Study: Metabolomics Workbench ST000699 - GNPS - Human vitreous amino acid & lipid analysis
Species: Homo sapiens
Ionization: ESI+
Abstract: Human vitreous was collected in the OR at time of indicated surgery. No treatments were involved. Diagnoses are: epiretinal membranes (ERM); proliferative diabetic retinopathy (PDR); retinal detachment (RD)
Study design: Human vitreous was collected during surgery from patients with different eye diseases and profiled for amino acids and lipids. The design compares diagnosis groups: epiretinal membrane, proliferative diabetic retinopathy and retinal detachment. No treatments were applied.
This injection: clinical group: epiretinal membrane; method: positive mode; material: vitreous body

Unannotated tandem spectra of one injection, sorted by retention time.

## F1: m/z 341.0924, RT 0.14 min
341.094 100
314.881 5
296.962 25
281.065 5
265.072 5
232.964 6
229.036 10
227.078 4
219.015 7
214.958 7
212.928 4
158.995 5
152.063 5
98.977 9

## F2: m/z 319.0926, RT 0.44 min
319.093 100
274.912 2
258.990 1
236.912 5
220.941 10
220.909 1
218.945 5
215.077 1
160.909 1
138.938 15
136.939 12
94.930 2

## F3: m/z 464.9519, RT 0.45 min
464.952 45
428.872 9
406.934 6
405.019 14
300.947 100
295.022 33
294.931 7
284.973 18
218.944 40
209.067 85
202.973 9
136.940 49
120.969 5

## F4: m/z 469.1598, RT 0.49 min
469.157 100
452.169 100
434.149 6
410.166 6
409.159 15
396.123 4
396.104 17
388.195 9
378.100 11
371.097 6
332.131 21
331.129 6
299.113 4
83.063 4

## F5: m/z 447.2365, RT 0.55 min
447.241 100
430.198 8
429.196 3
416.226 6
416.208 6
387.087 2
386.082 2
147.068 3
135.079 2
133.063 3
120.090 5
119.086 5
60.067 3
59.063 28

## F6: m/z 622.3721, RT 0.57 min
622.374 25
562.097 10
516.010 10
438.191 12
437.199 21
432.240 14
415.212 86
404.200 35
387.180 100
281.132 9
219.176 61
208.169 33
208.128 10
119.084 9

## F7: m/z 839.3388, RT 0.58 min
839.340 12
453.168 100
425.136 26

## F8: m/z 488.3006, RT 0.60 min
488.299 78
415.208 6
355.281 6
327.253 100
299.218 8
127.109 7
74.098 21

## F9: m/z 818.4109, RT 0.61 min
818.409 21
432.239 50
415.212 100
404.207 14
387.181 22
281.139 6
119.086 11

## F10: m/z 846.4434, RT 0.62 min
846.441 15
432.238 42
415.211 100
281.139 13
135.081 5
119.086 14

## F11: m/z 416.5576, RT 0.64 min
135.080 6
120.089 58
119.086 100

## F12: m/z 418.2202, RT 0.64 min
418.221 100
401.242 4
401.202 12
383.317 14
136.083 6
135.078 13
121.093 24
120.089 68
119.085 84

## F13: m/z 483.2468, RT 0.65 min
483.248 24
466.183 100
434.156 29
415.213 8
410.119 11
388.196 19
378.097 8
370.196 4
332.136 19
331.128 6
175.019 4
119.086 5
69.047 12

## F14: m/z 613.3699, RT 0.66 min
199.180 10
199.131 55
198.127 100
91.055 4

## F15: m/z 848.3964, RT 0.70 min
434.245 32
433.243 47
432.239 34
417.219 61
416.216 100
415.212 67
282.142 4
281.139 6
120.089 6
119.086 16

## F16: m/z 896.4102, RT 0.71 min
896.411 18
482.208 36
465.180 100
433.153 6
432.236 6
415.211 15

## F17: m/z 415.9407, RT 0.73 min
135.080 10
120.089 13
119.086 100
91.055 5

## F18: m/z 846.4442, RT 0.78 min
846.441 10
432.238 30
415.211 100
281.139 7
119.086 10

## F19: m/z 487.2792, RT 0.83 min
487.280 100
357.036 1
119.085 1
59.063 19

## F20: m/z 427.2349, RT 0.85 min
427.232 100
220.897 4
59.064 41

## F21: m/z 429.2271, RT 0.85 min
429.233 100
369.178 12
313.125 33
281.134 5
149.093 5
135.084 7
135.075 2
133.103 40
133.067 3
119.085 50
107.087 3
59.062 2

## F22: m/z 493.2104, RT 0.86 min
493.214 72
451.163 100
433.154 24
395.104 35
387.193 19
377.095 16
339.038 5
331.132 39
231.079 4
175.013 6

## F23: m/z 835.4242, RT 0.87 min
437.195 61
421.213 100

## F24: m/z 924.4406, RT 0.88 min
924.434 12
510.237 66
493.213 100
451.164 31
432.240 8
415.215 12
395.105 4

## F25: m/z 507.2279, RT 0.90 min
507.235 7
451.164 100
433.153 14
395.099 24
387.196 11
331.131 23
175.014 5

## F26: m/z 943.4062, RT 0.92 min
943.410 61
529.207 100
473.146 67
437.192 13

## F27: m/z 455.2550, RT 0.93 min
455.254 100
165.145 3
59.063 34

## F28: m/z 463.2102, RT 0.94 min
463.213 100
446.131 3
422.221 3
422.169 9
421.181 3
403.156 3
381.102 3
342.016 12
298.956 5
59.062 24

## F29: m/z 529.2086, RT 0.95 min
529.208 34
473.147 100
409.176 21

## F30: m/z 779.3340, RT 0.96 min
779.331 29
437.193 100
365.136 80

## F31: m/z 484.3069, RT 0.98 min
484.306 100
327.195 3
283.176 3
133.084 3
119.086 2
100.113 2
88.113 54

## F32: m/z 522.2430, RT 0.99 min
522.243 24
505.223 32
449.148 100
393.088 45
337.021 12
260.989 6
105.071 4

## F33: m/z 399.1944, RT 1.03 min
399.193 74
356.979 24
343.131 92
339.230 6
338.967 100
299.164 10
287.070 10
283.114 5
256.964 32
235.149 8
227.045 6
180.980 6
175.014 4
119.085 51

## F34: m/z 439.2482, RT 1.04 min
439.255 75
422.354 13
338.205 19
274.981 11
261.112 36
258.957 23
256.967 9
256.959 10
240.152 9
239.150 12
230.903 11
214.951 14
133.064 20
119.085 100

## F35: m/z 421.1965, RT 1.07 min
421.198 100
404.246 2
377.205 1
339.001 3
338.967 11
314.873 1
275.020 9
274.969 3
262.975 3
256.966 7
214.951 2
180.976 1
146.984 2

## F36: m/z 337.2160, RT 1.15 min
279.092 11
216.944 7
214.955 13
187.113 10
159.120 8
143.092 5
142.079 5
133.064 26
59.063 100

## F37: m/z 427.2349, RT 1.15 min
427.229 100
367.064 10
344.985 26
119.086 4
59.071 4
59.063 28

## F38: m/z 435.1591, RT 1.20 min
435.158 100
418.164 12
418.147 2
379.094 4
374.941 2
256.969 3
229.002 13
216.946 1
183.043 5
165.031 6
147.026 1
117.009 2

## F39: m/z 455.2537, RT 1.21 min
455.248 77
425.176 9
59.063 100

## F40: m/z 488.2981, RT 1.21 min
471.328 30
471.278 4
427.307 4
415.211 13
359.208 13
355.295 5
327.252 100
299.222 11
277.213 6
127.112 9
119.085 10
88.113 4
57.073 5

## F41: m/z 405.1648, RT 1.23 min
405.159 100
349.106 30
349.088 25
305.170 32
298.975 9
293.032 13
234.978 8
233.125 8
205.084 15
175.019 13
133.060 15
131.007 4
125.113 6
104.991 5

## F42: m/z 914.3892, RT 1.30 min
914.398 18
466.226 17
465.225 10
449.186 100
243.019 5

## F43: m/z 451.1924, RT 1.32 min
451.190 100
419.165 12
363.106 4
362.116 2
355.191 5
245.025 13
244.021 9
243.018 12
165.033 2
149.035 2
147.022 4
119.014 3
118.012 2
117.010 7

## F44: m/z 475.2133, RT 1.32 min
475.210 100
434.132 7
432.971 3
432.951 3
414.955 24
393.188 3
274.975 13
256.967 13
251.055 4
232.118 4
59.063 45

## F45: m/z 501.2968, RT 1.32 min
501.298 100
419.191 8
249.106 1
189.153 1
135.080 1
59.063 22

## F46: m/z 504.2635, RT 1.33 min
487.293 73
487.206 79
431.243 42
431.122 6
424.359 6
399.883 11
375.173 50
343.300 11
263.048 9
135.021 10
88.115 100
88.074 11

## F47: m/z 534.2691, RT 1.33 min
517.186 94
432.951 20
414.967 40
414.941 20
337.196 54
256.968 23
113.059 5
88.113 100

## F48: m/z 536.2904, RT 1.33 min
536.291 100
449.184 12
88.113 78

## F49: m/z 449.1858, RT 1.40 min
449.185 100
432.178 14
417.157 14
371.199 2
361.097 5
243.019 36
213.006 4
179.047 3
165.031 3
159.020 3
149.036 2
147.021 10
117.010 15
83.050 4

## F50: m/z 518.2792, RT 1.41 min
438.378 4
357.293 31
356.288 48
355.277 24
328.252 7
262.979 9
102.128 29
88.114 100

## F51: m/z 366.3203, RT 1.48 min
366.317 27
349.300 100
279.094 24
264.958 9
201.148 6
201.051 12
195.121 85
177.108 9
133.084 15
89.061 21
88.113 13

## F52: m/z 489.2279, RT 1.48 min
489.229 100
385.112 4
356.291 4
341.127 17
328.255 43
327.266 16
327.253 6
327.230 4
240.989 5
127.114 4
119.051 5
105.071 16
59.063 30
57.076 4

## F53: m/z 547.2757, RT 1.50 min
547.280 100
530.375 34
443.171 6
443.085 11
441.132 7
427.144 12
425.163 12
425.148 16
404.235 7
401.151 13
383.142 30
292.242 5
119.086 16
59.062 11

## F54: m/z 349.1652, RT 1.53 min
332.237 29
308.191 38
285.179 100
267.162 62
177.100 21
149.021 26
128.955 18

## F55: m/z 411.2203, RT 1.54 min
411.220 100
394.325 5
277.145 12
207.098 5
163.111 24
149.094 27
147.082 27
133.084 8
133.066 8
129.055 5
117.074 3
59.076 7
59.065 52

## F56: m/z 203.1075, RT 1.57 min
203.109 62
173.106 26
167.083 69
161.029 25
157.103 86
155.084 76
143.018 41
142.078 100
141.072 91
125.075 43
122.111 21
115.052 21
101.008 98
82.997 32

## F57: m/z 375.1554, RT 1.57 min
375.158 100
296.992 9
274.968 21
256.989 11
256.960 52
229.927 11
225.087 25
216.947 9
173.060 67
157.101 61
142.079 33
141.064 6
133.081 6

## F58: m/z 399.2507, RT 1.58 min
356.980 28
338.967 100
299.167 47
296.301 19
274.983 16
258.961 8
256.963 50
199.072 17
180.982 6
101.094 7
59.063 4

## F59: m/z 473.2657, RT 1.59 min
473.264 100
59.063 30

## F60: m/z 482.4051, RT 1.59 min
482.399 100
465.385 19
465.128 11
440.180 3
331.148 55
283.176 61
239.148 6
235.147 29
223.143 20
220.128 28
177.111 18
133.086 9
89.061 8
